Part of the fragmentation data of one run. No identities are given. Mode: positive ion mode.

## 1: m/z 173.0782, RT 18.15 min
TALL (40-100%) | 133.0748 85.9435 147.0877 131.0623
MEDIUM (10-40%) | 96.9620 74.9284 85.9714 75.0597
SHORT (0-10%) | 133.1196 86.0057

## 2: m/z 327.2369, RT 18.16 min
TALL (40-100%) | 60.0817 311.2198 90.9761 79.0522 80.9483
MEDIUM (10-40%) | 146.9599 89.0594 241.0451 92.0231 269.2767 297.2008 168.0654 81.0680 83.0822 297.0526
SHORT (0-10%) | 227.8515 246.9571 146.9905 79.0911

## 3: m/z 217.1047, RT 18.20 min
TALL (40-100%) | 217.1039
MEDIUM (10-40%) | 203.0873 82.9462 95.1070 117.9750
SHORT (0-10%) | 158.1618 117.0671

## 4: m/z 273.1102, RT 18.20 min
TALL (40-100%) | 207.0245 99.0801 236.8896 160.8840 115.0354 139.1320 105.0733 186.0695 158.8897
MEDIUM (10-40%) | 201.8872 96.0806 207.0632 161.0815 120.8368
SHORT (0-10%) | 172.0938 207.0884 105.1117 157.8951 99.1218 139.1614 115.0824 161.0363

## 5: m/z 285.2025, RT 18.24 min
TALL (40-100%) | 285.2030 226.2181
MEDIUM (10-40%) | 253.1023 84.9605 98.9728 85.0645 71.0847 82.9449 252.1538 159.8952 241.0807 231.0546
SHORT (0-10%) | 268.2986 170.1377 84.9771 170.1731

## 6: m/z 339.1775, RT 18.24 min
TALL (40-100%) | 155.1427
MEDIUM (10-40%) | 186.2243 339.1785 105.0286 71.0465 136.0867 141.0898 269.2448 144.0624 279.1516
SHORT (0-10%) | 208.9307 109.0995 113.9763 279.0888 280.3501 266.1090 310.2044 155.1959

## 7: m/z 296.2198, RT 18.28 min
TALL (40-100%) | 74.0944 149.0914 296.2200 83.0503 281.3005 186.2416 150.0625 133.0643
MEDIUM (10-40%) | 184.2062 71.0722 81.0686 221.1214 105.8657 268.2615 165.0878 181.0760 172.0004 158.8320
SHORT (0-10%) | 208.1910 185.8833 116.0726 66.0267

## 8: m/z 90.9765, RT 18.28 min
TALL (40-100%) | 62.9283
SHORT (0-10%) | 62.9619

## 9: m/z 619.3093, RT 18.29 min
TALL (40-100%) | 619.3099
MEDIUM (10-40%) | 288.9217
SHORT (0-10%) | 330.9355 290.9729 496.1243 468.8010 575.4108 570.2386 329.1248 499.3494 353.1295 523.2009 617.6343 350.8915 415.6588 384.9837 367.2587 414.8594 291.0058 329.1807 416.8607 420.0639

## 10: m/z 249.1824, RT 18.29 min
TALL (40-100%) | 149.0223 93.0562 143.0840 97.0825 105.0673
MEDIUM (10-40%) | 178.1528 175.1096 219.8809 83.0476 122.0098 178.8360
SHORT (0-10%) | 219.9074 105.1048

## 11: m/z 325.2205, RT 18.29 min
TALL (40-100%) | 140.0909 226.2536 86.0950 91.0539 85.9957 310.2090
MEDIUM (10-40%) | 93.0680 135.0371 148.1104 254.9000 233.1548 109.0979 311.8632 139.1800 272.0331
SHORT (0-10%) | 86.1150 239.0322 255.0556 239.3030 93.0930

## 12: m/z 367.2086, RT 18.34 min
TALL (40-100%) | 126.0504 127.1119 367.2078 169.0459 229.1804 295.1941 321.1147 60.0546 123.0383 120.0487 350.3388
MEDIUM (10-40%) | 142.9364 287.8641 126.1408 239.0476 307.1203 264.2194
SHORT (0-10%) | 350.3718 61.0695 267.2821 77.9785 90.9761

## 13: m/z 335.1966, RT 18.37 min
TALL (40-100%) | 80.9484 170.0473 161.8725 234.0375
MEDIUM (10-40%) | 129.0500 142.1234 317.2100 220.1040 251.7398 167.1458 86.0804 324.0393 123.0399
SHORT (0-10%) | 295.1549 284.9698 305.1723 129.0774 170.0869 230.2732 80.9960 273.9300 294.2297

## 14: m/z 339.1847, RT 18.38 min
TALL (40-100%) | 224.8640 149.0949 307.2130 169.0458 265.1443 90.9744 285.1582 71.0608 311.6977 301.1411
MEDIUM (10-40%) | 221.0420 184.9187 141.0869 296.1838 293.7619
SHORT (0-10%) | 71.0780 175.2257 224.9347 281.3518

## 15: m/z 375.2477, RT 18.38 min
TALL (40-100%) | 80.9479 211.1331 345.2001
MEDIUM (10-40%) | 375.2517 246.8587 321.8716 105.9520 345.2399 112.9904 256.3011 92.0963 319.1804 343.2323 195.1109 211.1604 165.0689 179.1568
SHORT (0-10%) | 234.0471 273.1496 308.2586 229.9272 141.0403

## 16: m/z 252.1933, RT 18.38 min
TALL (40-100%) | 95.0841 95.0468 129.0349
MEDIUM (10-40%) | 118.9731 84.8709 80.9847
SHORT (0-10%) | 222.0789 95.1326

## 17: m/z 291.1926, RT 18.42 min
TALL (40-100%) | 95.0910 73.0647 211.0981 212.2361 81.0324 250.2536
MEDIUM (10-40%) | 154.0750 139.9363 276.9400 150.1329 118.1243 179.8235
SHORT (0-10%) | 211.1332 73.0898

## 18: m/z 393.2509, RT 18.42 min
TALL (40-100%) | 361.2328 343.2225 184.0444
MEDIUM (10-40%) | 321.2026 60.0455 393.2564 363.2403 101.0589 319.1836 284.1551 224.0978 275.1219 205.0863 337.2558
SHORT (0-10%) | 309.2523 375.2589 190.0328 289.1255 362.0109 362.2393 333.2043 246.1159

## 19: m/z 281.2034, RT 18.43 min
TALL (40-100%) | 84.9596 133.0856 145.0966 135.9218
MEDIUM (10-40%) | 140.9161 89.0582 109.1023 220.8758 166.0924 95.0836 281.2065 185.2154 82.9427 84.9863
SHORT (0-10%) | 179.9307 206.9191 135.9529 135.9686 111.0971 145.1446 145.1654

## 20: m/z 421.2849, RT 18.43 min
TALL (40-100%) | 421.2911
MEDIUM (10-40%) | 391.2421 90.9771 216.9234 214.0974 80.0228 290.0760 82.9436 194.1270 182.0843
SHORT (0-10%) | 176.0664 89.0606 178.8685 249.1113 110.0118 80.9459 254.2437 194.9102 376.2232 218.9180 388.7876 293.1683

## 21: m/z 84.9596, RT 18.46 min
TALL (40-100%) | 78.8808

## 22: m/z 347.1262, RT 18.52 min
TALL (40-100%) | 347.1235 90.9765 97.1004 151.1324 288.9193 136.9389 151.1469 164.9182 207.1365 225.1559 80.9482
MEDIUM (10-40%) | 269.1208 136.9196 198.9376 209.1311 288.9535 151.1752 134.0068
SHORT (0-10%) | 136.8260 332.6519 269.1656 164.9804

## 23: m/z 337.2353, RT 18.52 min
TALL (40-100%) | 64.9775 265.0827 337.2318 127.9927 141.0894 162.1142 305.1624 147.0798
MEDIUM (10-40%) | 123.0776 172.1138 215.0560 234.1823 272.1401
SHORT (0-10%) | 264.1629 222.2455 313.7774 65.0071 80.9240 261.8534 292.3503 75.0613 215.1083

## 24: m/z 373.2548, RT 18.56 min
TALL (40-100%) | 373.2560
MEDIUM (10-40%) | 90.9758
SHORT (0-10%) | 333.1316 204.8880 263.1052 121.0629 297.2138 146.9106 166.0967 217.1160 165.0113 262.8975 293.1971 343.2107 365.2882 305.6988 333.1867 197.1719 268.9109

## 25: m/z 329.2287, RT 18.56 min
TALL (40-100%) | 329.2278 119.0858
MEDIUM (10-40%) | 187.1874 90.9736 64.9760 267.1914 214.2508 124.0594
SHORT (0-10%) | 268.2610 214.9022 293.6864 119.9717 269.8874 188.1233 64.9922 254.2599 251.8746 187.2235 124.0816

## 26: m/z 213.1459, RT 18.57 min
TALL (40-100%) | 67.0539 107.0842 84.9603 72.9839 171.0891
MEDIUM (10-40%) | 140.9179 79.9792
SHORT (0-10%) | 171.1132 67.0880 73.0157

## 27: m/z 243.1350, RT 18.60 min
TALL (40-100%) | 103.0929 243.1361
MEDIUM (10-40%) | 184.0393 228.2296 69.9678
SHORT (0-10%) | 91.8609 103.1298 111.0252

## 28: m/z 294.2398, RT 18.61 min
TALL (40-100%) | 294.2418 90.9770
MEDIUM (10-40%) | 98.0947 113.0945 215.1294 276.1343
SHORT (0-10%) | 105.1267 241.0803 250.2451 98.1351

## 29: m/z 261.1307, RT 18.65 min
TALL (40-100%) | 261.1323
SHORT (0-10%) | 90.9774 124.0524 101.0576 209.0819 144.1358 131.8756 81.9444 209.1210 124.1055 255.1705

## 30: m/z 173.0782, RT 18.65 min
TALL (40-100%) | 96.9591 108.0263
MEDIUM (10-40%) | 161.0372 96.9783

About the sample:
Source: Homo sapiens
Mass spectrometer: 6540 Q-TOF LC/MS
Time: 16 h
Material: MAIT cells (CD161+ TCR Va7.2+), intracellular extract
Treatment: unstimulated control
Study: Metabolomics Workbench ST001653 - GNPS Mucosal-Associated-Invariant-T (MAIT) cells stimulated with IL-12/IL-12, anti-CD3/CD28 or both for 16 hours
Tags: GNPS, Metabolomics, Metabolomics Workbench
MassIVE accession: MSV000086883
